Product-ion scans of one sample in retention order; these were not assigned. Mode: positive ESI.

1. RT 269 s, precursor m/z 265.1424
peak_list = {67.055: 0.233, 71.050: 0.085, 79.054: 0.089, 81.070: 0.447, 93.070: 0.239, 95.049: 0.196, 95.086: 0.359, 97.065: 0.088, 99.044: 0.220, 105.070: 0.145, 107.086: 0.214, 109.065: 0.153, 109.101: 0.217, 119.086: 0.203, 121.101: 0.219, 123.081: 0.156, 131.086: 0.085, 133.102: 0.134, 135.081: 0.131, 137.096: 0.159, 147.080: 0.086, 149.096: 0.165, 161.096: 0.222, 163.112: 0.147, 207.102: 0.232, 247.133: 0.274, 247.170: 0.148, 265.142: 1.000}

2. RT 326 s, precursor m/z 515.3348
peak_list = {55.055: 0.071, 67.055: 0.087, 69.071: 0.078, 81.070: 0.109, 83.086: 0.069, 91.926: 0.081, 91.931: 0.057, 93.070: 0.096, 95.086: 0.134, 97.065: 0.076, 97.101: 0.062, 99.044: 0.064, 99.080: 0.090, 107.086: 0.116, 109.065: 0.071, 109.102: 0.069, 121.065: 0.094, 121.101: 0.076, 125.096: 0.130, 158.134: 0.060, 163.075: 0.066, 279.026: 0.063, 375.215: 0.071, 515.339: 1.000}

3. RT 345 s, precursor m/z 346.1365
peak_list = {56.965: 0.176, 136.922: 0.064, 154.932: 0.238, 172.943: 1.000, 190.954: 0.862, 195.959: 0.023, 208.964: 0.037, 243.164: 0.026, 323.120: 0.167, 341.131: 0.530, 342.136: 0.036}

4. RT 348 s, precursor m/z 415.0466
peak_list = {105.034: 0.293, 119.086: 0.068, 149.060: 1.000, 150.063: 0.054, 150.984: 0.080, 212.985: 0.055, 220.990: 0.034, 239.001: 0.075, 265.016: 0.082, 266.995: 0.026, 283.026: 0.142, 415.050: 0.032}

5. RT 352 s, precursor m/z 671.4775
peak_list = {71.050: 0.024, 81.033: 0.029, 91.928: 0.026, 93.070: 0.024, 255.140: 0.020, 337.205: 0.043, 338.210: 0.024, 355.216: 0.371, 373.227: 1.000, 374.230: 0.142, 391.237: 0.044, 396.242: 0.027, 671.476: 0.033}

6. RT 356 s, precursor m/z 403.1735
peak_list = {51.072: 0.452, 55.055: 0.642, 95.086: 0.994, 107.086: 1.000, 135.080: 0.644, 185.130: 0.519, 300.881: 0.580}

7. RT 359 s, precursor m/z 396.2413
peak_list = {81.070: 0.028, 149.060: 0.287, 213.149: 0.178, 337.205: 0.186, 355.217: 1.000, 356.218: 0.082, 373.227: 0.701, 374.232: 0.052, 391.238: 0.028}

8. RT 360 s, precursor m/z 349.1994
peak_list = {57.070: 0.069, 81.070: 0.125, 83.086: 0.090, 90.972: 0.063, 91.931: 0.066, 95.086: 0.108, 97.102: 0.070, 109.101: 0.119, 119.086: 0.062, 125.097: 0.076, 129.977: 0.064, 181.123: 0.070, 234.149: 0.083, 249.130: 0.067, 349.196: 1.000}

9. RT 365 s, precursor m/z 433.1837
peak_list = {351.132: 0.024, 387.151: 0.166, 405.163: 1.000, 406.167: 0.088, 423.174: 0.137, 428.178: 0.044}

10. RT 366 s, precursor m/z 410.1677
peak_list = {71.086: 0.026, 81.070: 0.028, 95.086: 0.041, 107.086: 0.024, 127.075: 0.024, 146.930: 0.021, 351.133: 0.038, 387.150: 0.229, 405.162: 1.000, 406.166: 0.101}

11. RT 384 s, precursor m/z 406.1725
peak_list = {71.086: 0.034, 81.970: 0.021, 134.114: 0.024, 149.060: 0.036, 174.214: 0.024, 352.980: 0.029, 365.140: 0.141, 383.157: 0.142, 401.167: 1.000, 402.173: 0.106}

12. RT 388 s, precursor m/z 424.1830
peak_list = {57.070: 0.045, 67.055: 0.026, 68.931: 0.024, 69.070: 0.047, 71.086: 0.047, 81.070: 0.061, 95.086: 0.030, 108.928: 0.022, 109.102: 0.043, 121.102: 0.033, 137.143: 0.029, 165.091: 0.264, 180.990: 0.035, 199.112: 0.031, 247.766: 0.026, 383.158: 0.043, 401.168: 0.542, 402.169: 0.037, 419.179: 1.000, 420.181: 0.110}

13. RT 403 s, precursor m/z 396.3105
peak_list = {55.055: 0.021, 67.055: 0.089, 69.070: 0.026, 71.086: 0.175, 81.070: 0.054, 83.086: 0.025, 89.060: 0.081, 95.086: 0.074, 99.081: 0.117, 100.112: 0.427, 102.068: 0.021, 109.101: 0.101, 126.128: 0.801, 127.132: 0.022, 139.113: 0.020, 141.091: 0.085, 154.123: 0.089, 172.134: 0.056, 224.201: 0.209, 225.186: 0.086, 236.201: 0.023, 254.211: 0.122, 264.197: 0.076, 280.227: 0.287, 282.208: 0.066, 298.239: 0.056, 378.303: 0.057, 396.314: 1.000}

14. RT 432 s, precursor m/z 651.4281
peak_list = {89.060: 0.031, 351.162: 0.117, 352.179: 0.029, 353.178: 0.360, 354.181: 0.035, 369.172: 0.063, 370.193: 0.042, 371.189: 1.000, 372.192: 0.097, 394.204: 0.028, 651.430: 0.054}

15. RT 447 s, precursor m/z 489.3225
peak_list = {109.105: 0.078, 136.078: 0.072, 161.860: 0.082, 245.906: 0.076, 489.317: 1.000}

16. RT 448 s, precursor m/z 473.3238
peak_list = {162.135: 0.076, 217.275: 0.064, 219.895: 0.076, 473.327: 1.000}

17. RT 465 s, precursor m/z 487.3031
peak_list = {57.070: 0.866, 81.070: 0.754, 89.060: 0.965, 95.085: 1.000, 108.912: 0.703, 109.101: 0.877, 172.954: 0.777, 231.839: 0.754}

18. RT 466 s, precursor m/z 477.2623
peak_list = {57.070: 0.215, 58.074: 0.102, 85.895: 0.020, 89.060: 0.042, 207.213: 0.026, 251.047: 0.497, 252.050: 0.606, 253.053: 0.102, 307.110: 0.403, 308.113: 0.603, 309.115: 0.086, 363.174: 0.301, 364.176: 1.000, 365.179: 0.207, 420.240: 0.133, 421.243: 0.034, 477.268: 0.699}

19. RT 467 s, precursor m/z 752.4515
peak_list = {76.039: 0.031, 130.050: 0.197, 131.045: 0.052, 149.038: 0.114, 160.007: 0.043, 165.091: 0.149, 177.033: 1.000, 188.833: 0.028, 231.043: 0.031, 231.843: 0.029, 288.065: 0.110, 306.075: 0.291, 644.429: 0.029}

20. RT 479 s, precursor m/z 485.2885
peak_list = {57.070: 0.044, 171.832: 0.044, 244.191: 0.043, 485.288: 1.000}

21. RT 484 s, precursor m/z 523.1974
peak_list = {59.050: 0.023, 105.034: 0.034, 108.111: 0.024, 131.037: 0.024, 149.060: 0.028, 195.841: 0.031, 228.042: 0.024, 238.139: 0.025, 262.996: 0.041, 327.754: 0.025, 355.084: 0.026, 523.199: 1.000}

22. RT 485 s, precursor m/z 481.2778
peak_list = {81.070: 0.035, 87.044: 0.180, 220.179: 0.046, 481.275: 1.000}

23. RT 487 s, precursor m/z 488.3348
peak_list = {74.913: 0.045, 89.060: 0.082, 135.117: 0.063, 149.060: 0.127, 406.814: 0.049, 488.329: 1.000}

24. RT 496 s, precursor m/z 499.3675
peak_list = {134.996: 0.017, 162.868: 0.018, 206.982: 0.023, 397.061: 0.020, 425.705: 0.021, 457.330: 0.109, 499.362: 1.000}

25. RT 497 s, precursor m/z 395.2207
peak_list = {116.972: 0.497, 116.985: 0.245, 131.000: 0.188, 143.001: 0.130, 145.016: 0.224, 157.016: 0.106, 158.995: 0.290, 167.037: 0.088, 170.996: 0.142, 173.011: 0.565, 174.990: 0.695, 177.006: 0.406, 181.052: 0.174, 185.012: 0.181, 185.047: 0.049, 187.027: 0.222, 189.006: 0.851, 191.022: 0.177, 195.068: 0.124, 199.027: 0.138, 203.021: 0.275, 209.084: 0.146, 313.167: 0.465, 330.180: 0.125, 331.178: 1.000, 332.183: 0.111, 349.189: 0.513, 367.199: 0.123}

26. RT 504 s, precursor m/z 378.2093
peak_list = {57.070: 0.062, 58.069: 0.034, 75.034: 0.034, 179.109: 0.040, 211.143: 0.042, 217.888: 0.042, 257.085: 0.049, 331.135: 0.043, 333.153: 0.071, 335.167: 0.544, 336.174: 0.042, 337.107: 0.258, 337.183: 0.940, 338.186: 0.185, 353.177: 0.074, 355.193: 1.000, 356.203: 0.050, 378.210: 0.085}

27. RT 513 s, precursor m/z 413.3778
peak_list = {57.070: 0.237, 69.070: 0.399, 71.086: 0.297, 81.070: 0.534, 83.086: 0.257, 85.101: 0.200, 95.086: 0.581, 105.070: 0.238, 107.086: 0.302, 109.102: 0.391, 111.117: 0.234, 119.086: 0.212, 121.102: 0.271, 123.117: 0.262, 133.102: 0.343, 135.117: 0.281, 145.102: 0.281, 147.117: 0.289, 149.133: 0.250, 151.075: 0.429, 159.117: 0.691, 161.133: 0.396, 173.133: 0.337, 187.148: 0.272, 201.164: 0.205, 213.164: 0.282, 395.368: 0.965, 413.381: 1.000}

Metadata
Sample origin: Homo sapiens
Acquired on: Q Exactive
Sample: material: feces; extract: 100% water; method: C18 RP-UHPLC Q Exactive positive; swab type: S3
Study: Mass Spectrometric Assessment of Swabs Used for Sample Collection
